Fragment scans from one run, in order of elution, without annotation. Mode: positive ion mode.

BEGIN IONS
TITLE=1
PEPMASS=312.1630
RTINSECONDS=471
121.0954 8
133.1002 8
137.0577 9
196.1710 8
201.1527 8
202.0994 9
203.1192 9
203.1533 8
210.0862 16
227.1424 8
243.0709 100
244.0782 28
245.0713 10
265.2450 9
END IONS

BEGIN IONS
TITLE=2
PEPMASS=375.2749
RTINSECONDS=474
185.1270 43
248.1717 48
265.1380 44
277.1783 51
288.2022 76
289.1782 96
291.1314 42
292.1931 35
304.1957 59
329.2069 100
330.2119 73
354.2355 38
373.2328 66
373.2640 95
END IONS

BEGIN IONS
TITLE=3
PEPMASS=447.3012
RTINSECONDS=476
121.1019 23
233.2263 15
254.1168 16
260.2285 18
307.2581 31
333.1692 18
351.2547 32
359.2491 19
369.2403 100
370.2397 28
403.2889 16
445.1757 16
445.2871 44
445.3680 27
END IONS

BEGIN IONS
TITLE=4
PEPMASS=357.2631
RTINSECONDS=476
109.0989 34
131.0858 33
135.1120 25
149.1306 26
161.1312 31
165.1262 36
223.1667 32
243.2073 29
261.2168 36
277.2113 38
279.2332 26
307.2621 100
355.2231 30
355.2592 61
END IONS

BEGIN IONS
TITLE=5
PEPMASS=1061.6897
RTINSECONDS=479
161.0556 43
229.1235 48
321.1432 42
338.1782 42
357.2058 41
393.2028 74
395.2091 50
409.2393 41
411.2489 45
441.1571 40
461.2654 100
463.2664 42
493.2492 83
1059.6198 47
END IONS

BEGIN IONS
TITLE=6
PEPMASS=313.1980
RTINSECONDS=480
95.0865 84
109.1011 47
123.0812 47
135.0775 54
139.1137 51
153.0901 95
181.1569 51
201.0541 42
243.2101 53
247.2048 73
253.2147 63
259.1481 42
265.2162 42
279.2295 100
END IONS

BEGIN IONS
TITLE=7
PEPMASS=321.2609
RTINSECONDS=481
91.0566 22
95.0495 22
135.0797 30
161.1321 29
179.1074 21
207.1475 26
219.1793 23
220.0685 24
235.1267 22
274.2364 26
275.1993 42
277.2151 59
301.2120 22
319.2239 100
END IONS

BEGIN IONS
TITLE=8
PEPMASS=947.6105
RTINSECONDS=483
161.0537 22
229.1190 45
245.1122 24
257.1554 27
277.1440 40
295.1313 26
313.1705 24
329.1765 31
378.1786 27
379.1830 28
395.2161 33
447.2484 31
497.2707 23
945.5317 100
END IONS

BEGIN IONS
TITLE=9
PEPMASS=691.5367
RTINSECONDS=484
343.2195 1
345.2400 100
346.2423 23
347.2440 2
363.2460 2
369.2386 33
370.2421 9
371.2462 1
END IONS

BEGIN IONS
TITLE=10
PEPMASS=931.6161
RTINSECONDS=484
161.0944 26
215.1017 25
217.1556 25
267.1673 25
297.1718 25
329.1820 35
425.2869 38
446.2360 30
449.2998 29
477.2230 43
477.3094 27
563.2915 28
928.4991 27
929.5405 100
END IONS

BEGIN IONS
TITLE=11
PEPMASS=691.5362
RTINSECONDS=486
221.1130 5
331.2222 3
344.2310 3
345.2407 100
346.2430 21
347.2474 6
351.2469 4
361.2282 3
364.2551 3
369.2390 75
370.2425 20
371.2528 3
688.4543 2
689.4156 5
END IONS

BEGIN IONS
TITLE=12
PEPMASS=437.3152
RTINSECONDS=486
124.9519 50
165.1360 51
171.1226 54
277.2179 58
291.1271 87
292.1289 54
317.2563 75
357.2378 65
370.2386 94
374.2426 50
377.2611 72
435.1493 79
435.2757 86
435.2985 100
END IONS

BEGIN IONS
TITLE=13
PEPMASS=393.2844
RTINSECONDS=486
119.0828 51
137.0882 50
181.1050 49
185.0689 55
203.1225 53
213.1625 76
236.1416 54
261.1353 54
349.2004 51
359.1856 55
373.2846 71
378.1916 53
390.2713 76
391.2798 100
END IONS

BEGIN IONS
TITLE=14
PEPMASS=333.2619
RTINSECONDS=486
119.0840 25
129.0676 27
131.0831 20
145.1033 17
169.1002 23
187.1094 18
231.1762 17
241.1934 20
267.2092 38
269.1942 17
285.2215 63
303.2330 25
331.2226 21
331.2625 100
END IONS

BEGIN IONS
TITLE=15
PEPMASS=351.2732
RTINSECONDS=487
147.0107 9
167.0773 13
167.1030 12
177.1245 15
202.0993 10
221.1131 83
268.0245 11
270.0164 10
305.2180 10
333.2428 13
341.2420 11
349.1791 31
349.2336 100
349.2696 49
END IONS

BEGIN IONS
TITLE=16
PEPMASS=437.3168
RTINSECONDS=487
135.0797 38
150.1302 38
158.9644 40
190.0946 40
236.0614 37
275.8272 38
335.1811 37
357.2381 48
372.1541 38
377.2637 100
387.6892 44
420.7530 41
434.1457 52
435.2946 63
END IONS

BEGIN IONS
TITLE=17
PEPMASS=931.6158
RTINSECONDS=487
107.0875 42
131.0851 42
288.9212 75
329.1661 47
363.1864 56
388.8265 42
393.1908 56
395.1765 66
397.1934 45
431.2451 41
506.2979 67
765.4201 43
927.5552 44
929.5400 100
END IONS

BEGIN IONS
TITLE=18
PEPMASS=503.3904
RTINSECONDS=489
161.1310 3
277.2128 3
293.1360 4
333.1721 12
342.2296 100
342.7308 55
343.2314 12
343.7355 3
344.2225 3
344.7292 3
351.1812 8
351.7297 3
362.7444 4
363.7437 3
END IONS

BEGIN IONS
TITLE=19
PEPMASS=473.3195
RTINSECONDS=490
121.0676 4
201.0868 6
245.1275 4
246.1726 11
249.1809 100
250.1837 19
253.1470 4
254.1328 4
255.1775 4
261.1140 4
359.2823 4
408.2332 5
443.2816 4
471.3292 4
END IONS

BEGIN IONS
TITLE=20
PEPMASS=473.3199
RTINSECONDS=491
121.0638 5
201.0875 4
205.1096 2
219.0955 2
233.0745 2
246.1740 6
249.1815 100
250.1852 10
261.1090 4
266.1825 2
298.1817 2
359.2750 4
359.7692 2
391.2240 2
END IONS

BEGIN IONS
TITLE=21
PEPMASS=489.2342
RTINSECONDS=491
167.0594 10
211.1244 12
246.1743 13
255.1778 14
265.1802 11
267.1835 19
268.1909 13
301.1756 25
302.1718 16
359.2697 24
408.2859 11
458.3125 10
487.2027 100
487.2972 16
END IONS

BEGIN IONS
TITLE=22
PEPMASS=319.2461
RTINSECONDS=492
141.0708 68
147.1156 71
148.9597 89
171.1171 68
199.0217 67
207.1497 72
217.1439 69
251.1058 80
261.1803 68
275.0401 75
275.2163 69
283.2107 100
301.2132 99
310.1193 73
END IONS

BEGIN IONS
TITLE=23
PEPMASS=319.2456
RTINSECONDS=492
107.0415 22
107.0848 21
119.0867 38
135.1109 21
145.0962 23
151.1391 22
193.1195 21
201.1329 24
233.1140 21
239.1477 22
275.0974 28
277.2069 29
286.0410 24
317.2097 100
END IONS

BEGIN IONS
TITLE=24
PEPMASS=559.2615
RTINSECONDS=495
155.0855 30
167.0464 33
189.0972 46
232.1022 61
235.1206 45
291.2377 31
325.2399 34
336.1910 100
345.2434 79
348.2556 30
419.2195 31
445.1814 38
463.1956 32
482.7057 33
END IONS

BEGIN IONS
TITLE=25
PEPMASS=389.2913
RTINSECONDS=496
173.0935 30
179.0639 21
183.0650 18
219.0970 16
221.0262 15
251.1634 35
263.1595 100
264.1646 22
303.1891 38
304.1907 19
328.2364 20
371.2532 30
372.2603 27
387.2486 63
END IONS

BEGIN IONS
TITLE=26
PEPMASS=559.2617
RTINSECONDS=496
169.0984 36
192.1084 30
236.1316 37
250.1539 33
295.1940 32
303.2344 43
325.2386 31
345.2393 100
346.2433 41
371.2291 32
527.3155 31
541.4066 31
557.2750 39
557.3387 44
END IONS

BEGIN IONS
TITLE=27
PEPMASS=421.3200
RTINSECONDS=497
77.9703 18
103.0538 18
105.0705 100
107.0517 23
225.1281 50
228.1420 20
235.1743 22
247.1960 20
250.1004 23
251.1464 39
301.1586 32
329.1836 21
345.2378 51
419.2769 28
END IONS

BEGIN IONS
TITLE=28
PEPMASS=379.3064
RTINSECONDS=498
170.0982 31
180.0827 35
193.0875 35
194.0950 100
195.1021 54
196.1743 55
208.1098 35
222.1286 47
234.1545 35
251.1468 28
266.1436 28
297.1811 29
377.2262 30
377.2635 66
END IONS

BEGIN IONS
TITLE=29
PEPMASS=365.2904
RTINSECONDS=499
119.0499 6
158.9654 7
171.0833 6
193.0836 13
222.1586 12
226.9455 7
235.1314 10
237.1439 12
251.1606 8
263.1612 100
264.1613 15
319.2382 7
347.2559 13
363.2492 9
END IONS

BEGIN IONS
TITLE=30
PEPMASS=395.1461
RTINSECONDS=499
91.0567 34
107.0890 37
145.0988 36
178.1734 33
209.7618 38
210.1309 44
263.1590 100
295.1399 47
347.2524 52
348.2571 54
385.2602 38
392.2827 41
393.2146 61
393.2812 66
END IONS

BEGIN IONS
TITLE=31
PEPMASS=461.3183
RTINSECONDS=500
70.0446 11
133.0997 17
161.1321 17
195.1727 17
203.0825 11
254.2124 10
275.2033 15
277.2541 15
290.0404 11
377.2645 17
377.3055 10
383.2533 11
401.2649 100
402.2681 20
END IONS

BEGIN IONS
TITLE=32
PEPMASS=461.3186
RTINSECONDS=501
105.0701 11
106.0759 12
127.0874 13
135.1167 15
143.0871 13
167.1056 21
207.2012 11
251.1289 12
277.0516 12
349.2740 14
401.2068 16
401.2638 100
445.3597 12
459.1982 12
END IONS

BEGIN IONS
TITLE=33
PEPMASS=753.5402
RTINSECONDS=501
217.1200 5
249.1384 4
261.1427 6
262.1903 5
263.1677 4
302.2211 7
303.1905 26
304.1952 6
317.1699 4
343.2243 8
371.2556 8
372.2563 5
389.2652 100
390.2705 21
END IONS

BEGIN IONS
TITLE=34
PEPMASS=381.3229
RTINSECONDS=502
121.0984 11
159.1126 7
163.1469 7
205.1980 7
209.1223 7
235.1147 8
249.2266 7
275.2362 9
295.2184 8
298.2078 7
333.2800 13
352.1814 7
379.2232 9
379.2815 100
END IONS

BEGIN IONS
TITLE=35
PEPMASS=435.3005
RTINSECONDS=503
65.8923 13
109.1001 16
133.0658 14
159.1226 14
173.9981 14
233.2255 22
286.2297 15
357.2039 20
365.2642 48
376.2520 23
377.2642 25
387.2446 16
433.2906 21
435.3044 100
END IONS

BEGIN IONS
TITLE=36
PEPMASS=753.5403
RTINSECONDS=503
217.1175 12
229.1231 11
257.1591 11
261.1464 22
261.1788 13
303.1873 18
365.2604 18
381.2931 11
385.2359 11
387.2445 13
389.2651 100
397.2295 12
413.2670 25
751.5168 11
END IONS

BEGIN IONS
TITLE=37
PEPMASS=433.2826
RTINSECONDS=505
151.1512 11
222.1570 10
263.1584 39
267.1248 12
295.2626 12
355.2835 10
365.2655 100
366.2690 14
375.2504 10
377.2650 33
387.2485 23
431.2662 18
431.3140 10
433.2890 38
END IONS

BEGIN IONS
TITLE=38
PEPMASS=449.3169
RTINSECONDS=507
111.0817 21
121.9136 22
187.1400 21
194.1247 21
232.1304 26
267.1606 42
331.7251 23
361.2690 39
373.2358 30
389.2611 79
390.2544 27
391.7636 26
446.3259 28
447.3051 100
END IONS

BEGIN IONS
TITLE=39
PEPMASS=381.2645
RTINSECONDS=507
93.0731 20
103.0600 20
181.0878 18
183.1108 18
187.1182 17
194.0952 41
195.1081 27
225.1592 23
258.1044 17
276.1546 18
283.6930 18
291.1936 19
379.2803 100
381.2614 70
END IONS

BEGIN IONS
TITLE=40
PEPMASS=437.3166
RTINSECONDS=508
95.0847 30
116.0551 18
123.1144 17
155.1488 19
161.9976 22
215.1895 20
236.2424 19
282.1804 17
366.2664 33
377.2674 100
378.2697 41
389.2513 19
413.9438 17
435.3058 59
END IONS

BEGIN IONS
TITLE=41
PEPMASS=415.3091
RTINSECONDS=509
193.1179 14
204.1114 11
215.1366 11
245.1151 100
246.1176 12
263.2314 10
335.2549 8
345.2418 10
348.2520 11
355.2585 14
383.2702 8
395.2479 14
413.1847 23
413.2615 27
END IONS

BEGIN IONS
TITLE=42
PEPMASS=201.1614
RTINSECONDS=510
95.0874 14
109.1019 31
110.1046 7
119.0846 15
125.0940 9
127.1143 17
137.0972 8
138.1011 9
155.1055 100
159.0924 9
161.0918 7
168.0930 9
173.1178 8
184.0871 7
END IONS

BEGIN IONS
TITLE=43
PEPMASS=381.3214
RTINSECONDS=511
155.0739 89
199.0999 55
204.0900 77
211.0600 72
211.0676 65
239.0940 90
257.1058 93
269.1166 59
275.1167 62
281.1707 57
282.1794 81
283.6912 58
285.1022 93
379.2830 100
END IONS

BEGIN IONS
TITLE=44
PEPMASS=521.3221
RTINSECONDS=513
124.9515 44
165.0920 52
179.1040 47
233.1550 46
247.1725 51
248.1089 46
282.1897 57
301.1856 48
314.1695 50
327.1949 50
335.1788 48
369.1767 45
377.1037 45
519.3195 100
END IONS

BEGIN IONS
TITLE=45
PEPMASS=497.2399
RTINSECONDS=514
123.0844 11
149.1271 8
175.1548 9
241.0284 9
242.3031 10
268.1566 8
286.1483 9
399.2093 40
400.2056 14
402.2115 9
494.5641 100
495.2088 70
495.3300 13
495.5663 46
END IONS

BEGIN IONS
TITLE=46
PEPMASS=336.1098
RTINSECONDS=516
137.1369 9
167.0825 9
172.1145 100
172.1626 12
173.1187 19
207.1850 11
213.1853 10
227.1154 11
268.0238 21
269.0279 9
270.0222 17
286.0311 19
295.1944 10
298.0461 10
END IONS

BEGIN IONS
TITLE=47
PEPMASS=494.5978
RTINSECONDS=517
120.9553 52
137.0972 54
161.0918 68
191.1003 52
207.0981 50
225.0297 58
230.1608 55
260.1420 51
272.1510 52
458.3166 73
459.3221 59
460.3351 61
491.3133 100
492.3126 55
END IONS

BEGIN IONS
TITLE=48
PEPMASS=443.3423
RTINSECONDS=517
107.0848 26
165.0283 37
172.1209 30
204.0051 25
295.2628 25
331.2574 100
375.2547 57
403.1306 26
411.2865 25
412.2545 27
424.2057 25
440.2725 26
441.2632 74
441.2951 29
END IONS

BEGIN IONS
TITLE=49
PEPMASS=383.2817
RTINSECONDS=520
107.0867 60
109.0958 66
161.1144 61
172.1136 94
199.1301 66
207.1208 58
211.1530 61
251.1246 80
273.0326 61
291.1764 60
301.2092 63
316.0136 64
340.0789 77
381.2544 100
END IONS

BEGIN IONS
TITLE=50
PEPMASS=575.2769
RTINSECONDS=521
156.1418 7
189.0864 6
203.0569 8
215.1192 11
237.1086 6
248.0623 6
253.1251 7
255.1079 6
335.1742 6
337.2359 6
339.6781 6
415.2604 6
573.2375 100
573.3584 10
END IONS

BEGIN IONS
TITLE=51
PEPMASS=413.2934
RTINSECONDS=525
155.0418 46
206.1253 53
232.1364 42
237.2585 42
246.0662 44
246.1605 78
247.1308 48
265.1377 62
283.2003 42
286.1934 43
287.1608 100
367.6526 42
397.2726 52
411.2855 46
END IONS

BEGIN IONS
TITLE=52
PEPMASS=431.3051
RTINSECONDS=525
128.0606 41
191.1398 36
219.1041 48
226.9469 100
248.1465 84
295.2591 49
329.2416 43
332.3051 36
356.2712 45
389.2617 96
392.2756 41
404.3660 38
429.2321 46
429.2973 96
END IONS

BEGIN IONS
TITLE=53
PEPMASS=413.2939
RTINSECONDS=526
135.1196 40
141.0684 45
156.1416 38
167.0696 41
167.0953 70
180.1070 39
195.1001 48
217.1174 52
246.1622 63
248.1280 48
287.1603 77
342.3313 40
375.2475 53
397.2692 100
END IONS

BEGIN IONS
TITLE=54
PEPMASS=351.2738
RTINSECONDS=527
119.0878 41
149.0325 36
189.1684 38
201.0229 35
221.9592 37
228.1272 39
254.1740 35
269.1976 36
285.1699 35
315.3138 34
333.2798 39
349.1830 91
349.2357 43
349.2712 100
END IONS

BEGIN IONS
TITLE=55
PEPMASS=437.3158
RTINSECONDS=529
141.9599 14
170.0770 12
187.1470 12
195.0294 13
206.1108 12
231.0472 20
359.2041 25
377.2634 16
378.2592 14
397.1802 20
403.2138 16
434.1413 18
435.1460 12
435.3051 100
END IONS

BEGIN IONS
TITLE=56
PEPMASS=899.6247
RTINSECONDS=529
229.1185 53
261.1440 58
311.1604 47
363.1895 52
393.2415 55
431.2529 68
447.2425 53
492.2495 68
497.3337 58
520.2402 100
548.2778 75
559.3013 55
606.2857 78
897.5494 57
END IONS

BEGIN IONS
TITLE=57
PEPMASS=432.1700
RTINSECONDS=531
109.0999 77
177.8914 70
220.0919 76
226.9501 100
260.1859 80
268.1566 87
275.1722 83
294.2338 84
306.2581 79
328.1458 80
407.3125 81
409.3192 71
429.2892 76
430.3033 96
END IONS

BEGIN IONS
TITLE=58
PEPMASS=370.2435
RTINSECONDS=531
101.0954 45
145.1056 100
146.9622 45
164.1573 48
172.1126 85
185.1414 47
245.1771 54
266.1560 64
268.1468 50
306.2571 70
330.2446 86
333.2798 63
334.2813 69
368.4222 74
END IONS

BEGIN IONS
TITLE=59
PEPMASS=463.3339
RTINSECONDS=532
121.0668 33
141.0470 37
149.1102 31
163.0731 44
179.0349 30
194.1995 32
251.1970 32
259.2096 41
267.1606 35
277.1986 31
360.2189 41
381.2496 37
401.2751 33
461.3227 100
END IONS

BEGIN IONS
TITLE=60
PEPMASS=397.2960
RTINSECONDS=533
68.0157 58
177.1121 60
187.0039 71
189.0917 60
223.1572 69
231.9121 76
260.1908 100
279.1974 79
307.1123 59
331.1836 67
357.1471 56
374.8657 56
380.2964 69
395.3143 81
END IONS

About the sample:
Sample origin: Cyanobacteria
Acquired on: maXis
Preparation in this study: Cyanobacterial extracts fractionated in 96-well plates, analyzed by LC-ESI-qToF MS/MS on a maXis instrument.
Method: LC-ESI-qToF MS/MS, maXis
Dataset: Cyanobacteria
